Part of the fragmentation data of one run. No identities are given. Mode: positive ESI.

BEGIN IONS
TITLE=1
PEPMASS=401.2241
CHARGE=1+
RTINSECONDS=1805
345.2178 100
383.3806 21
346.2756 19
341.2508 5
365.2871 4
355.3533 3
193.1902 2
301.2229 2
191.2061 2
342.7411 2
354.3008 2
159.1054 2
312.3488 2
177.1226 2
205.2025 2
255.0876 1
366.3640 1
247.2120 1
340.3546 1
299.2144 1
197.0765 1
219.2082 1
END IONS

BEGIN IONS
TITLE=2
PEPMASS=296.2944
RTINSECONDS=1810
279.3145 100
278.2882 51
97.1292 36
240.2679 33
111.1199 30
184.1971 23
261.3022 16
198.2131 13
125.1210 13
280.3289 11
170.1985 11
237.0919 10
233.2635 9
211.1199 9
137.0181 6
209.0838 6
253.1775 6
182.2132 5
219.1792 5
241.2981 4
254.2596 4
153.1973 4
END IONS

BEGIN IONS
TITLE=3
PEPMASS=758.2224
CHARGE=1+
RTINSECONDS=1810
184.0732 100
281.0513 25
341.0175 20
149.0447 17
299.0618 17
415.0356 15
359.0278 12
355.0701 11
221.0845 11
225.0427 6
429.0879 5
147.0661 4
344.9770 3
326.9664 3
396.9640 2
410.6736 2
294.8102 2
125.9933 2
279.3307 2
390.9164 2
385.4380 2
228.1033 2
END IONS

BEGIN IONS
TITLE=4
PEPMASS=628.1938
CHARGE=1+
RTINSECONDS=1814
371.0963 100
610.4739 75
222.9765 43
611.4991 42
592.8959 25
445.1617 23
569.8661 13
542.9296 11
583.6714 11
622.2857 10
565.4432 10
439.4789 9
619.4498 8
342.3461 8
568.2968 7
540.4109 7
483.2455 7
541.3805 7
241.1292 6
544.2336 6
571.8351 6
400.1989 6
END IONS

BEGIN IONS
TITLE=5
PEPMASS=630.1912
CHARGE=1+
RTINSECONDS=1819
612.7383 100
373.2709 58
447.2932 46
371.2223 44
613.6470 36
611.8073 36
595.2814 33
543.4492 32
525.3972 30
364.2693 22
548.3045 19
585.8219 19
224.8911 19
567.6038 17
544.6842 17
372.2699 17
446.2445 17
453.3471 17
570.8401 15
208.0828 15
223.1759 15
621.7545 15
END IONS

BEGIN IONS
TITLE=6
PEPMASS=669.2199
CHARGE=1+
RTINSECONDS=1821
651.5869 100
652.3292 62
571.5800 59
650.8749 55
295.2621 34
301.1007 34
609.4982 31
558.6048 28
577.5526 28
396.1888 26
221.0998 26
588.5765 25
545.6565 25
556.6008 24
601.1331 23
610.9877 21
496.0985 21
324.9296 20
595.3155 20
551.5087 20
607.1031 19
391.4401 19
END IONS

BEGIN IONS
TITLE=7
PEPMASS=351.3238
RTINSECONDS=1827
333.2839 100
315.3216 15
235.2233 11
295.0785 10
293.2546 8
334.2813 8
319.3093 8
291.2638 7
239.3000 7
123.0178 7
137.1028 6
225.2134 6
127.1660 5
274.9800 5
305.7578 5
211.1212 5
277.2348 5
155.1923 5
253.2081 5
165.0377 5
301.0176 5
270.2969 5
END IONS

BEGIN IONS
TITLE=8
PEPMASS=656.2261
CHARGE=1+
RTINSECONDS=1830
371.0315 100
638.6899 61
639.5168 52
593.2150 43
445.2647 27
637.5961 13
223.0974 13
516.4979 13
572.2580 12
543.7219 11
609.3500 11
596.3177 10
595.5547 10
569.9166 9
487.2960 8
417.3176 7
311.2419 7
422.2741 7
514.3651 7
175.0214 7
360.3083 6
584.8835 6
END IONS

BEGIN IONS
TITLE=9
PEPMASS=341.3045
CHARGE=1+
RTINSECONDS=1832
285.2728 100
267.2268 51
97.0364 29
95.0425 29
109.0526 22
81.0606 21
123.0213 19
111.0530 18
249.2376 14
137.0394 14
83.0355 11
85.0581 9
151.0581 7
165.0752 5
125.0626 5
179.2198 4
265.2290 3
193.1657 3
323.3980 2
END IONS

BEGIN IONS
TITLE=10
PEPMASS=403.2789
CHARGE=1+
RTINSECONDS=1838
329.2840 100
136.9334 16
330.3512 6
385.3608 4
104.9743 1
END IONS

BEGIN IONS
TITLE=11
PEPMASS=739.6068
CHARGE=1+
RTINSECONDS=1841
665.4890 100
680.4890 83
696.6478 82
681.4746 80
721.6475 59
654.0234 56
703.2830 40
655.3193 27
380.6935 27
710.1575 26
381.3085 22
455.3755 22
417.3049 22
506.3433 22
610.5604 22
514.3315 18
353.1530 18
230.1063 18
475.3557 18
541.2631 17
604.2794 17
621.2139 16
END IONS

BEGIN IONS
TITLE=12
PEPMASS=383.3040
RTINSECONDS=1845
365.2809 100
323.2888 68
366.3374 27
341.2773 22
327.1233 20
355.2693 19
325.2950 15
228.2826 14
324.3866 11
347.3799 11
301.2512 10
309.3217 8
271.2222 8
229.0445 7
179.1643 7
353.3996 6
197.0978 5
122.9805 5
296.2808 5
295.2866 5
305.1230 5
233.1660 5
END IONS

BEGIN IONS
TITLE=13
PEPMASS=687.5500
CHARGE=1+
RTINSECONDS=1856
329.2069 100
381.2596 39
403.2826 13
430.3199 1
431.1772 1
669.5494 1
330.1464 1
432.1436 1
END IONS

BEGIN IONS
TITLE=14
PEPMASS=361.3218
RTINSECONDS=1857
343.4011 100
301.2263 11
319.2010 7
305.3816 7
221.2138 6
274.2780 6
273.2910 5
135.0889 5
263.2608 5
181.0162 5
208.1558 4
170.0420 4
147.0926 4
155.1441 4
317.3500 4
207.1310 4
345.2673 4
160.9311 4
178.1591 4
197.0525 4
238.1090 3
315.3428 3
END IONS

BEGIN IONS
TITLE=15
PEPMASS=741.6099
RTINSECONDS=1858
681.6609 100
723.6487 41
682.9433 31
457.2709 24
683.7157 18
724.6672 14
703.6138 14
705.4606 13
435.4921 13
693.5244 13
600.4615 13
536.3451 12
637.7319 11
657.2261 11
697.6412 10
685.2710 10
665.8175 9
459.3470 8
446.8750 8
704.2817 8
635.5874 8
460.5344 8
END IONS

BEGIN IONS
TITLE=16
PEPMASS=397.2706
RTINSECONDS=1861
379.3431 100
338.2420 33
355.3521 20
380.3531 16
337.2668 15
323.3657 13
361.4174 12
152.1438 10
335.2485 10
137.0650 8
209.1912 8
267.2696 8
194.1699 8
311.3005 7
362.2119 7
321.3783 7
223.2273 6
353.2334 6
193.1533 6
243.2410 6
300.1441 5
179.0970 5
END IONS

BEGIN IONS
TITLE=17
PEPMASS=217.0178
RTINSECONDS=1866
154.9816 100
199.1205 100
157.0405 93
172.9648 91
130.0019 24
175.0835 22
161.1698 18
173.9691 14
189.1081 13
200.0739 10
158.0288 9
114.1136 6
129.1445 6
116.1141 6
123.0301 5
187.1230 5
119.0927 5
185.0667 4
84.9188 3
146.9139 3
153.0284 3
63.0209 2
END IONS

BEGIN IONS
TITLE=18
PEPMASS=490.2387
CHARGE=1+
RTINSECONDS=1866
224.9789 100
487.2082 11
206.9771 10
184.9862 9
223.9781 7
379.1933 6
208.9841 6
142.9380 6
378.1897 5
169.0257 5
164.9200 4
184.8891 4
435.2554 4
371.1598 3
389.3416 3
95.0855 2
490.2322 2
398.4537 2
349.4125 2
275.7469 2
227.1733 2
181.9764 2
END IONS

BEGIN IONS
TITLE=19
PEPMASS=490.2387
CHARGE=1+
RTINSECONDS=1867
473.4743 100
435.3083 92
431.4226 58
206.9784 30
434.3130 22
168.9417 17
184.9970 17
455.1247 17
389.3810 17
472.8333 16
433.4404 13
403.4478 9
375.4142 8
445.3799 8
447.4212 7
391.3569 7
164.8979 6
482.9639 6
189.2164 6
474.3550 6
448.4610 5
407.1951 5
END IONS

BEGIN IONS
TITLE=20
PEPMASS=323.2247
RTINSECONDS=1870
323.2255 100
97.1006 2
95.0849 1
109.1007 1
123.1164 1
273.7077 1
318.2128 1
103.1166 1
315.9504 1
END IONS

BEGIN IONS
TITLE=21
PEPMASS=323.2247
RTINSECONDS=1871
305.2205 100
287.2845 16
306.1939 13
179.1314 10
263.1781 10
165.0854 10
265.2165 9
249.3117 9
123.1302 8
97.0634 8
277.2746 8
137.1317 7
220.9901 7
281.2563 6
295.8050 6
109.1003 5
269.2377 5
245.2320 5
193.1836 5
175.1048 4
111.0478 4
197.1186 4
END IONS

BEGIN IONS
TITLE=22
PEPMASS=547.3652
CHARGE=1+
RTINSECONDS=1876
529.4952 100
530.4802 41
487.4712 31
489.4541 25
459.4392 20
502.4576 20
463.1020 16
402.7140 13
505.5478 9
504.1960 9
433.6683 9
471.3665 9
259.1058 9
503.4118 9
309.2094 8
381.3007 8
440.4749 8
473.5073 7
479.3115 7
465.4612 7
501.4574 7
371.3451 6
END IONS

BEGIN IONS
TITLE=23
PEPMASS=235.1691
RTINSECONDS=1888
217.1692 100
179.1245 62
193.0854 50
135.0601 19
218.1163 19
194.0853 11
175.1476 11
189.1394 10
123.0766 10
137.1765 9
113.0142 9
131.0956 8
151.1066 8
157.0080 7
167.1904 7
219.1621 6
105.0871 5
147.0480 4
166.1547 4
95.0936 4
121.9473 4
178.0629 3
END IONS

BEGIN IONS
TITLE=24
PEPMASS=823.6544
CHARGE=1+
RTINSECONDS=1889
423.3142 100
764.5469 14
805.6198 12
806.6088 8
765.6581 4
700.6661 3
638.7369 3
762.6307 3
703.8361 3
538.4924 3
725.7892 3
808.5119 3
519.4461 2
775.8497 2
539.4189 2
568.5870 2
780.7948 2
677.5494 2
728.5989 2
641.5007 2
763.7498 2
741.6233 2
END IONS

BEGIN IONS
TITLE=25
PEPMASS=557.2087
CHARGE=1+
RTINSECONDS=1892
540.0345 100
183.1224 12
339.9775 11
538.5732 8
472.1125 3
499.3432 3
548.4922 2
537.2260 2
279.1306 2
END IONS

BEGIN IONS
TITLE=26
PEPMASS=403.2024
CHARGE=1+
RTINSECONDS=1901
347.1888 100
385.3619 11
348.2458 10
329.2101 6
291.1072 6
384.4621 4
346.4245 3
367.3606 2
283.3423 2
239.1706 2
386.2652 2
357.3913 1
284.2384 1
END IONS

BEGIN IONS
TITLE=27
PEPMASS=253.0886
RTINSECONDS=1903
235.2322 100
210.9964 63
193.1289 39
195.0664 36
236.2885 17
217.1866 16
207.2008 14
196.1436 13
59.0223 12
169.0534 11
137.0585 6
209.1345 6
123.0671 6
138.1142 5
197.2257 5
127.0153 5
135.1783 5
211.9923 4
97.0426 4
189.1405 4
115.0295 4
179.1186 4
END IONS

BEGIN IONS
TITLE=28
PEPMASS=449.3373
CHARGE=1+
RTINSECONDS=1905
431.3534 100
391.3839 15
389.3040 11
432.4300 11
433.2671 8
393.2666 7
122.9972 7
263.2112 6
363.6669 6
421.4346 6
417.4416 6
319.2386 4
408.3546 4
349.3249 3
376.3481 3
259.1888 3
329.3029 3
305.2826 3
310.2985 3
337.3028 3
211.2242 3
394.2490 3
END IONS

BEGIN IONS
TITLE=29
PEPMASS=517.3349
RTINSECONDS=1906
461.2718 100
405.2093 85
404.2060 52
517.3343 33
460.2691 25
403.2022 8
128.9531 5
349.1480 4
348.1456 3
300.0906 2
242.2059 2
273.2085 2
286.8733 2
232.0256 2
155.9203 2
259.7804 2
255.2341 2
180.9887 2
441.1667 2
224.1719 2
455.4364 2
130.9060 2
END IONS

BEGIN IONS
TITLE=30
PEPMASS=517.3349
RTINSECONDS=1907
461.2869 100
460.2119 37
405.2508 7
499.4803 6
404.2127 4
457.2838 2
432.7317 1
500.4252 1
429.3704 1
END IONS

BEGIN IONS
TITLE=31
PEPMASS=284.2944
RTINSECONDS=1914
267.1942 100
266.2059 67
249.2255 29
224.9138 16
239.2670 14
242.2118 12
243.0963 9
223.0732 9
211.1806 6
229.0248 5
194.2223 5
209.0763 5
96.1040 4
187.1740 4
248.1733 4
195.2054 4
170.1557 3
167.0582 3
177.1696 3
179.1693 3
153.0856 3
268.1238 3
END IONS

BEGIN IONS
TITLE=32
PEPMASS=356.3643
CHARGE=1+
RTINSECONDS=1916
338.3411 100
128.9533 90
295.2985 61
326.3410 58
284.2977 38
286.0099 33
204.9388 24
200.0618 22
207.9073 21
120.1399 20
END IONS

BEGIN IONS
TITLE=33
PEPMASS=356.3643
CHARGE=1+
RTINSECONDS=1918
338.2964 100
339.3062 41
295.3097 28
301.3774 13
300.3267 13
282.3458 10
311.2675 10
271.0569 10
275.2152 9
303.1294 8
321.2552 8
324.3440 8
296.1894 7
199.0381 7
312.2523 6
284.3543 6
299.1886 6
297.2112 6
248.1336 6
325.0102 6
330.0995 5
278.0809 5
END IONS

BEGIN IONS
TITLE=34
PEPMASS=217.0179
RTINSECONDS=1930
199.1281 100
173.0985 65
155.1195 56
157.1638 52
176.1403 9
155.9879 8
111.0330 5
129.0068 4
138.9487 4
185.1031 4
190.1678 4
83.0265 3
147.1795 3
157.9808 3
132.9975 3
187.1996 3
114.0275 3
161.1048 3
135.0559 2
85.0226 2
182.0021 2
142.9474 2
END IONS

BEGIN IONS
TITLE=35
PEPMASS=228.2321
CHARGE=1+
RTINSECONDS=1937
210.1307 100
211.2296 67
170.1469 24
88.1057 21
193.2263 17
109.0974 15
102.1077 14
126.0389 12
153.0730 12
111.0634 12
164.8629 11
113.1423 11
183.1275 9
114.0990 9
169.0823 7
194.1511 7
123.1063 6
141.1157 6
145.0967 5
144.1702 5
116.1410 4
134.0774 3
END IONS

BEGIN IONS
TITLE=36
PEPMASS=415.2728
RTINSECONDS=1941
415.2721 100
302.1443 40
301.1409 16
303.1468 15
189.0157 7
190.0195 6
171.0051 4
172.0080 2
326.9636 1
191.0209 1
END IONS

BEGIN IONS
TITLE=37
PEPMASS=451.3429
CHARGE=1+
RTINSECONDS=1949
433.3974 100
391.3890 28
393.2733 12
421.4591 9
349.2017 8
377.3706 8
415.4629 8
365.6515 7
392.3228 7
333.2270 7
394.1389 7
408.4063 7
434.2531 7
435.3809 7
369.3134 6
251.1534 6
331.3260 6
389.3082 6
329.3598 6
359.3259 6
151.0671 6
405.4843 6
END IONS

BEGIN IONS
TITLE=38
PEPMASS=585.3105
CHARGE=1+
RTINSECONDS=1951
567.4268 100
568.4066 83
195.0294 77
413.3873 49
576.5655 48
529.4993 38
527.3342 25
441.2832 24
501.2451 20
484.1589 19
540.9086 18
499.7486 17
339.2867 16
395.3530 15
575.5408 15
550.4292 15
493.4272 14
542.0995 14
526.4752 14
456.4818 14
559.8648 14
473.0865 13
END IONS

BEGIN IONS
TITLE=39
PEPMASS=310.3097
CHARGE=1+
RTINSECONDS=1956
240.2070 100
226.1708 82
254.2764 80
292.2994 65
212.2576 60
198.2110 52
293.2751 43
275.3423 27
97.1153 17
268.2777 16
72.0504 11
142.1892 10
156.1566 10
111.0870 9
250.2128 9
255.0772 7
207.1140 7
110.0474 6
222.2242 5
241.2390 5
157.1159 5
251.2042 5
END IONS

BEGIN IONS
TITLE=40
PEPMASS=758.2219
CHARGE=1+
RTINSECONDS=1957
184.0732 100
281.0505 22
149.0448 19
299.0612 16
341.0171 14
221.0844 10
359.0287 8
225.0430 7
285.0107 6
355.0681 5
147.0655 4
326.9668 4
124.9994 4
415.0348 4
344.9757 4
267.0020 4
239.0948 2
143.1478 2
390.4395 2
94.9077 2
137.9900 2
178.1678 2
END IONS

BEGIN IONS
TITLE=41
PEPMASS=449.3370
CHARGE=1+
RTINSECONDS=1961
431.5130 100
389.4142 28
391.3913 21
432.3757 9
375.2804 7
413.3510 7
433.1963 6
363.4059 6
233.1196 5
393.4412 5
262.1155 5
403.4308 5
313.2627 5
142.1261 5
364.0471 5
165.1087 5
421.4614 4
183.0303 4
189.1399 4
141.1653 3
390.4733 3
406.2715 3
END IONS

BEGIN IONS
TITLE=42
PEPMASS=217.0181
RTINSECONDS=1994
199.0743 100
173.0312 80
155.0646 73
157.0948 63
189.0753 15
158.0934 10
110.9948 8
174.9777 8
147.1622 7
174.0017 6
153.0903 5
199.8569 5
161.1032 5
115.1124 4
123.1483 4
130.0971 3
171.1871 2
98.9895 1
95.1198 1
133.1308 1
END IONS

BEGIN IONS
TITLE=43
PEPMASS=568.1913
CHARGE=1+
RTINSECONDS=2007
519.1487 100
371.1671 36
550.4402 13
551.4318 10
549.5925 7
483.0703 5
518.0647 4
163.0288 4
510.6943 3
523.4657 3
524.1749 3
508.4156 2
412.2081 2
507.4329 2
511.3828 2
527.1186 2
223.0409 2
429.3042 1
438.7677 1
503.2172 1
525.4329 1
251.0790 1
END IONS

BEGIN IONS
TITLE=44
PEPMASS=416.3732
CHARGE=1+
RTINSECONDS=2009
371.3575 100
399.3152 19
398.3803 12
381.3517 4
358.3110 3
361.3466 3
331.0365 2
263.0570 2
332.1640 2
407.8523 2
387.4587 2
370.0253 2
357.1973 2
298.1086 2
363.1996 2
374.0806 2
328.2385 2
291.3347 1
215.1988 1
335.3279 1
297.3291 1
347.0817 1
END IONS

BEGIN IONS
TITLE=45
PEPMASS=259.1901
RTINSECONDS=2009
207.8654 100
122.8523 99
167.1161 93
135.1320 73
END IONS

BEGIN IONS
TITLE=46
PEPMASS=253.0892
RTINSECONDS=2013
235.2643 100
211.0136 49
217.1834 31
192.9839 26
195.1711 21
236.2071 16
59.0527 12
196.1754 11
179.0884 10
138.0099 8
123.0675 8
176.9433 8
225.2353 7
108.9908 7
174.9355 6
128.8917 6
169.0458 6
210.2079 5
187.2023 5
197.1135 5
151.1723 5
211.9906 4
END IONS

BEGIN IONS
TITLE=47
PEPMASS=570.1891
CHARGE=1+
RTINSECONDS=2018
521.1671 100
552.4318 31
553.4242 30
373.0667 28
509.4022 28
520.2795 19
371.0896 14
551.5586 14
372.1386 11
548.4890 10
483.2957 8
512.4980 7
422.1753 6
511.2791 6
486.0048 6
534.5341 6
527.1495 5
465.3546 4
450.3807 4
514.3776 4
535.7194 4
508.2316 4
END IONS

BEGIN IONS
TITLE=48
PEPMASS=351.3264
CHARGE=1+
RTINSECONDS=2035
137.1324 100
183.1381 94
123.1167 91
109.1011 88
351.3234 83
95.0852 65
333.3152 64
151.1481 59
97.1010 41
111.1168 39
179.1797 39
141.0912 38
165.1641 38
113.0594 32
179.1431 29
165.1273 28
249.2228 28
315.3040 27
207.1745 26
221.1896 23
235.2056 22
137.0968 21
END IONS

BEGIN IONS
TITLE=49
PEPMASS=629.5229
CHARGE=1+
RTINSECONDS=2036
629.5187 100
517.3969 39
431.3365 22
475.3996 9
543.4615 8
461.3351 3
487.4007 2
614.4991 2
363.2733 1
557.4739 1
500.4095 1
140.1438 1
326.0524 1
286.7794 1
330.7826 1
343.7004 1
299.9659 1
455.1481 1
524.2034 1
123.0188 1
END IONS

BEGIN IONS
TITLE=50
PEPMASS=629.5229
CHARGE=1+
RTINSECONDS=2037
517.4767 100
518.4837 40
431.4165 20
543.5212 17
475.4694 11
487.5572 7
476.5217 7
461.4325 5
432.4012 5
612.5899 3
364.3578 3
599.6992 2
544.4755 2
363.3366 2
490.5405 2
573.5039 2
611.6900 2
556.6207 1
557.4197 1
462.4491 1
615.7834 1
488.5578 1
END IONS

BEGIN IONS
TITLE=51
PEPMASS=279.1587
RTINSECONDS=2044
204.9945 100
261.2188 55
167.0133 33
148.9916 29
262.1672 14
243.1555 13
219.1046 8
235.0555 8
223.2211 8
233.1274 7
204.2049 5
165.2070 4
97.1104 4
137.1443 4
191.0785 4
144.9432 4
263.3061 4
220.9861 4
123.0869 3
209.1624 3
205.9187 3
251.2708 3
END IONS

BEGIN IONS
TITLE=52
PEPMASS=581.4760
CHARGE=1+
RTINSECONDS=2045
469.4209 100
470.5063 24
185.0977 22
563.4117 14
564.5563 12
341.3670 4
519.1805 4
496.3866 4
521.4683 3
520.7760 3
353.9008 3
523.1520 3
522.3186 3
539.1949 2
504.2485 2
451.4394 2
438.2881 2
129.0285 2
492.4709 2
378.2254 2
410.8883 2
366.9485 2
END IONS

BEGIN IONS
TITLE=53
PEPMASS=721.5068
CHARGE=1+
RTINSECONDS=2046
721.5034 100
703.5438 57
663.8366 35
184.0959 30
661.3766 25
546.5110 21
704.3596 17
678.4719 17
662.6371 16
449.4877 13
423.2018 13
705.4462 13
185.0013 12
626.8695 12
521.2814 11
674.4947 11
601.8851 10
685.3738 10
608.5465 10
633.8771 10
691.3411 9
540.4949 9
END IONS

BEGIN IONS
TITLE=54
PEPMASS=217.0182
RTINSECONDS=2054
199.1617 100
173.1147 79
155.1348 58
157.0515 45
175.1001 17
161.0980 14
129.0525 13
171.1407 9
159.0952 8
158.0308 8
189.1666 7
130.0560 7
160.1689 7
111.0825 6
114.9627 5
135.1342 4
114.1472 4
156.1122 3
132.9134 3
99.0733 3
144.0074 2
88.9413 1
END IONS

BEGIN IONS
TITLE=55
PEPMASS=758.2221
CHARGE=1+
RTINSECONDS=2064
184.0733 100
281.0509 19
149.0448 15
299.0610 13
341.0179 12
221.0842 9
359.0279 9
225.0432 6
344.9756 5
326.9654 4
415.0356 4
125.0000 4
239.0959 3
355.0702 3
285.0108 2
382.1971 2
167.0551 2
456.2128 2
694.7369 2
431.3063 2
128.9523 2
445.3678 2
END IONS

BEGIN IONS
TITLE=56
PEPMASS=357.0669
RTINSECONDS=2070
357.0674 100
287.0067 24
268.9958 11
285.0088 6
286.0099 4
266.9990 3
128.9532 2
316.8590 2
267.9995 2
267.9629 1
341.0342 1
338.3441 1
157.1949 1
END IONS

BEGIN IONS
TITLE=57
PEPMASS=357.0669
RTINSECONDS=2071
269.0089 100
287.1172 32
267.0826 24
339.2909 20
268.0785 20
301.1309 11
341.2210 10
285.0732 10
296.3622 9
283.3204 8
315.0168 7
270.9573 7
286.2130 7
223.2268 6
340.2985 6
297.2902 6
81.0923 5
282.2068 5
105.0332 5
270.1218 5
211.1548 4
123.1645 4
END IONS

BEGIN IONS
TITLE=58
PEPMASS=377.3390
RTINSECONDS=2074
377.3376 100
128.9533 27
206.9758 8
123.1164 5
95.0847 4
327.3015 4
284.9289 4
160.9851 4
123.9666 4
276.3049 4
243.8819 4
109.1020 4
360.1405 4
123.1231 3
END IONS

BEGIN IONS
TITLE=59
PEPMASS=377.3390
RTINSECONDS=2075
359.4079 100
360.4472 67
319.2411 53
292.8790 49
333.3838 26
237.1797 26
320.0966 25
291.7454 21
317.3563 20
335.3092 17
321.3367 15
341.3023 14
195.1916 14
139.1070 14
289.1032 13
334.0237 12
307.2047 12
331.3612 10
275.2906 10
235.2789 10
223.2527 9
125.0250 9
END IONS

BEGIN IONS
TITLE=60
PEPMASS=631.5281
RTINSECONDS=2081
631.5285 100
519.4026 15
518.3995 9
545.4662 3
433.3422 2
432.3393 2
476.4000 2
517.3984 1
477.4060 1
544.4627 1
475.4010 1
431.3297 1
616.5090 1
END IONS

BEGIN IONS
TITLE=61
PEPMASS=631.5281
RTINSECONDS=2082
519.4886 100
518.4941 61
432.5010 16
433.4513 13
545.6641 12
517.5786 9
476.5174 9
489.5370 8
520.5154 7
544.6597 6
477.4540 6
613.5743 5
488.5580 4
463.5086 4
475.5106 3
601.6711 3
365.3481 3
614.6047 3
502.5852 2
546.3787 2
364.4001 2
462.4358 2
END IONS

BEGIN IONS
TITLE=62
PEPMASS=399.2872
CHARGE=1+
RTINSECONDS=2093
299.1747 100
381.3226 67
337.3503 31
255.2039 23
199.0761 14
343.3202 9
355.2530 8
128.9369 8
287.2516 8
353.3767 8
339.3463 8
371.4598 7
382.3470 7
241.1295 6
273.1616 6
317.1403 5
325.3436 5
233.1328 4
283.1493 4
227.0969 4
251.1674 3
363.2589 3
END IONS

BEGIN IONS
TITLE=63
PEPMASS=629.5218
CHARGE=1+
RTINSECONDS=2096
629.5229 100
517.3975 40
431.3369 20
543.4615 8
475.3996 8
487.3993 3
461.3346 3
363.2742 2
614.4995 2
557.4772 1
500.4063 1
364.2816 1
556.4705 1
555.4642 1
444.3455 1
388.2823 1
98.0962 1
140.1068 1
573.4596 1
END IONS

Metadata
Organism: Homo sapiens
MS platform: LTQ Orbitrap Velos
Run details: treatment: MERS-CoV delta4b mutant infection; material: Calu-3 2B4 cells; method: lipidomics, positive mode; time: 0 hours
Title: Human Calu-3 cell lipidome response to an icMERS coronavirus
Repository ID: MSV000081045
